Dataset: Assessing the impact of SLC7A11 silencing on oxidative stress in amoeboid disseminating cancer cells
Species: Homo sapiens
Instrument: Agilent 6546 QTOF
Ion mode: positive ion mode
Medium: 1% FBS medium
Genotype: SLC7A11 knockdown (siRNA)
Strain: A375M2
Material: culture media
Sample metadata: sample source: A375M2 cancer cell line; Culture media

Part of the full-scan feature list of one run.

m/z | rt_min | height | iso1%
216.053 | 5.99 | 2.0e4 | 14
170.047 | 5.99 | 1.5e4 | -
330.033 | 6.03 | 1.5e4 | 23
354.004 | 6.03 | 6.8e3 | -
499.086 | 6.04 | 1.7e4 | -
463.116 | 6.04 | 1.1e4 | -
477.104 | 6.04 | 9.2e3 | 24
416.258 | 6.04 | 9.2e3 | -
133.104 | 6.06 | 1.1e4 | -
454.217 | 6.06 | 6.6e3 | -
176.065 | 6.08 | 2.3e4 | -
456.825 | 6.08 | 8.8e3 | -
370.126 | 6.08 | 6.3e3 | -
231.096 | 6.09 | 3.4e4 | -
332.022 | 6.09 | 9.2e3 | -
275.059 | 6.11 | 1.5e4 | -
383.958 | 6.11 | 1.2e4 | -
352.015 | 6.11 | 1.1e4 | 28
115.074 | 6.11 | 7.8e3 | -
157.096 | 6.11 | 7.3e3 | -
400.136 | 6.11 | 6.8e3 | -
253.078 | 6.13 | 3.8e4 | -
220.934 | 6.13 | 3.1e4 | -
466.987 | 6.13 | 9.2e3 | -
543.953 | 6.13 | 8.3e3 | -
440.859 | 6.13 | 8.0e3 | -
418.877 | 6.13 | 7.9e3 | -
170.056 | 6.13 | 6.8e3 | -
610.805 | 6.13 | 6.5e3 | -
154.083 | 6.14 | 3.4e4 | -
445.006 | 6.14 | 1.3e4 | -
396.894 | 6.14 | 9.6e3 | -
200.075 | 6.14 | 7.2e3 | -
198.952 | 6.16 | 3.3e4 | -
202.923 | 6.16 | 1.3e4 | -
434.843 | 6.16 | 1.3e4 | -
213.085 | 6.16 | 8.3e3 | -
367.992 | 6.18 | 3.0e4 | -
323.132 | 6.18 | 6.2e3 | -
412.860 | 6.19 | 2.4e4 | -
632.786 | 6.19 | 6.5e3 | -
389.974 | 6.21 | 1.2e4 | -
203.051 | 6.21 | 7.3e3 | -
242.915 | 6.23 | 1.6e4 | -
450.808 | 6.28 | 7.7e3 | -
390.879 | 6.29 | 3.8e4 | -
372.869 | 6.29 | 6.5e3 | -
302.890 | 6.31 | 7.8e3 | -
102.925 | 6.33 | 2.1e4 | -
428.826 | 6.33 | 2.0e4 | -
116.940 | 6.34 | 2.2e4 | -
218.888 | 6.34 | 9.5e3 | -
252.864 | 6.34 | 6.3e3 | -
256.175 | 6.36 | 9.1e3 | -
374.903 | 6.36 | 8.8e3 | -
282.891 | 6.36 | 7.3e3 | -
230.889 | 6.36 | 6.6e3 | -
130.097 | 6.38 | 4.2e4 | -
236.898 | 6.38 | 3.2e4 | -
117.930 | 6.38 | 1.0e4 | -
140.949 | 6.38 | 8.3e3 | -
514.073 | 6.38 | 6.6e3 | -
322.147 | 6.39 | 2.8e4 | 15
283.137 | 6.39 | 2.7e4 | -
298.868 | 6.39 | 1.5e4 | -
218.938 | 6.39 | 1.3e4 | -
158.091 | 6.39 | 1.0e4 | -
175.118 | 6.39 | 9.0e3 | -
204.133 | 6.39 | 8.1e3 | -
176.970 | 6.41 | 3.5e4 | -
214.926 | 6.41 | 1.4e4 | -
258.880 | 6.41 | 6.7e3 | -
279.093 | 6.43 | 4.4e4 | 15
198.939 | 6.43 | 1.7e4 | -
566.842 | 6.43 | 7.8e3 | -
193.096 | 6.44 | 2.7e4 | 15
239.101 | 6.44 | 1.3e4 | -
180.929 | 6.44 | 1.2e4 | -
200.928 | 6.44 | 6.7e3 | -
246.933 | 6.46 | 1.3e4 | -
376.891 | 6.46 | 1.0e4 | -
183.111 | 6.46 | 9.0e3 | -
126.936 | 6.53 | 6.3e3 | -
111.054 | 6.56 | 1.0e4 | -
237.132 | 6.58 | 3.0e4 | -
197.127 | 6.58 | 1.6e4 | 14
495.032 | 6.59 | 1.3e4 | -
150.054 | 6.59 | 9.3e3 | -
258.143 | 6.59 | 9.2e3 | -
325.086 | 6.61 | 1.4e4 | 22
383.958 | 6.61 | 9.5e3 | -
181.060 | 6.61 | 6.4e3 | -
517.012 | 6.61 | 6.2e3 | -
472.111 | 6.63 | 2.3e4 | 13
323.127 | 6.63 | 1.2e4 | -
291.066 | 6.63 | 1.2e4 | -
639.099 | 6.63 | 1.0e4 | -
815.061 | 6.63 | 1.0e4 | 19
450.163 | 6.63 | 7.6e3 | -
799.094 | 6.63 | 7.4e3 | -
821.074 | 6.63 | 6.2e3 | -
623.134 | 6.64 | 3.8e4 | 20
301.142 | 6.64 | 3.5e4 | 18
216.053 | 6.64 | 2.5e4 | -
432.235 | 6.64 | 2.3e4 | -
164.081 | 6.64 | 1.7e4 | -
170.048 | 6.64 | 1.4e4 | -
600.151 | 6.64 | 1.3e4 | -
330.033 | 6.64 | 1.1e4 | 27
499.085 | 6.64 | 1.1e4 | -
285.164 | 6.64 | 1.1e4 | -
284.123 | 6.64 | 9.6e3 | -
477.105 | 6.64 | 9.6e3 | -
301.151 | 6.64 | 8.7e3 | -
200.075 | 6.64 | 8.4e3 | -
645.116 | 6.64 | 8.2e3 | -
441.162 | 6.64 | 7.7e3 | -
577.125 | 6.64 | 7.4e3 | -
156.084 | 6.64 | 7.1e3 | -
112.086 | 6.64 | 6.7e3 | -
138.102 | 6.64 | 6.3e3 | -
701.168 | 6.66 | 2.9e4 | -
663.124 | 6.66 | 1.9e4 | -
855.052 | 6.66 | 1.4e4 | -
134.070 | 6.66 | 1.2e4 | -
108.055 | 6.66 | 1.2e4 | -
139.049 | 6.66 | 9.1e3 | -
263.112 | 6.66 | 7.6e3 | -
207.123 | 6.66 | 7.0e3 | -
238.117 | 6.66 | 6.9e3 | -
796.127 | 6.68 | 6.7e3 | 61
185.037 | 6.68 | 6.3e3 | -
412.086 | 6.69 | 3.9e4 | 13
180.035 | 6.69 | 3.4e4 | -
311.093 | 6.69 | 3.0e4 | -
231.042 | 6.69 | 2.9e4 | -
182.051 | 6.69 | 2.6e4 | -
238.023 | 6.69 | 1.8e4 | -
1248.307 | 6.69 | 1.6e4 | 92
1546.395 | 6.69 | 1.5e4 | 106
102.054 | 6.69 | 1.4e4 | -
616.159 | 6.69 | 1.4e4 | 47
427.089 | 6.69 | 1.1e4 | -
473.095 | 6.69 | 9.6e3 | -
384.091 | 6.69 | 8.5e3 | -
142.031 | 6.69 | 8.3e3 | -
246.046 | 6.69 | 8.3e3 | -
134.048 | 6.69 | 8.2e3 | -
309.077 | 6.69 | 7.9e3 | -
489.120 | 6.69 | 6.8e3 | -
278.569 | 6.69 | 6.7e3 | -
1557.380 | 6.69 | 6.7e3 | -
248.061 | 6.69 | 6.2e3 | -
1237.818 | 6.71 | 3.4e4 | 222
1236.316 | 6.71 | 1.6e4 | -
1240.319 | 6.71 | 1.6e4 | 45
1236.816 | 6.71 | 1.2e4 | -
1325.294 | 6.71 | 1.0e4 | 83
621.212 | 6.71 | 9.5e3 | -
556.132 | 6.71 | 7.8e3 | -
1256.292 | 6.71 | 7.4e3 | 85
1259.298 | 6.73 | 3.2e4 | 54
1275.264 | 6.73 | 1.1e4 | 45
1413.280 | 6.73 | 8.9e3 | 52
1336.289 | 6.73 | 8.2e3 | 86
795.125 | 6.74 | 2.5e4 | -
640.143 | 6.74 | 1.9e4 | -
819.090 | 6.74 | 8.4e3 | -
781.214 | 6.76 | 4.6e4 | 35
833.072 | 6.76 | 2.9e4 | 25
817.105 | 6.76 | 2.8e4 | 27
663.125 | 6.76 | 2.8e4 | 28
839.087 | 6.76 | 1.9e4 | -
855.052 | 6.76 | 1.7e4 | 25
679.089 | 6.76 | 1.4e4 | -
285.164 | 6.76 | 1.3e4 | -
861.066 | 6.76 | 8.0e3 | -
993.067 | 6.76 | 7.8e3 | -
301.141 | 6.78 | 4.0e4 | 19
267.143 | 6.78 | 2.8e4 | 15
803.196 | 6.78 | 2.2e4 | 36
432.235 | 6.78 | 1.9e4 | 33
216.053 | 6.78 | 1.6e4 | -
427.179 | 6.78 | 1.3e4 | -
463.116 | 6.78 | 9.0e3 | -
416.258 | 6.78 | 7.6e3 | -
877.033 | 6.78 | 6.8e3 | -
499.085 | 6.78 | 6.3e3 | -
107.048 | 6.79 | 4.0e4 | -
118.064 | 6.79 | 3.4e4 | -
103.053 | 6.79 | 2.9e4 | 10
395.989 | 6.79 | 2.5e4 | -
351.120 | 6.79 | 2.5e4 | 19
137.059 | 6.79 | 2.3e4 | -
577.124 | 6.79 | 1.8e4 | -
204.062 | 6.79 | 1.7e4 | -
170.048 | 6.79 | 1.3e4 | -
260.195 | 6.79 | 1.2e4 | -
117.056 | 6.79 | 1.2e4 | -
204.133 | 6.79 | 1.0e4 | -
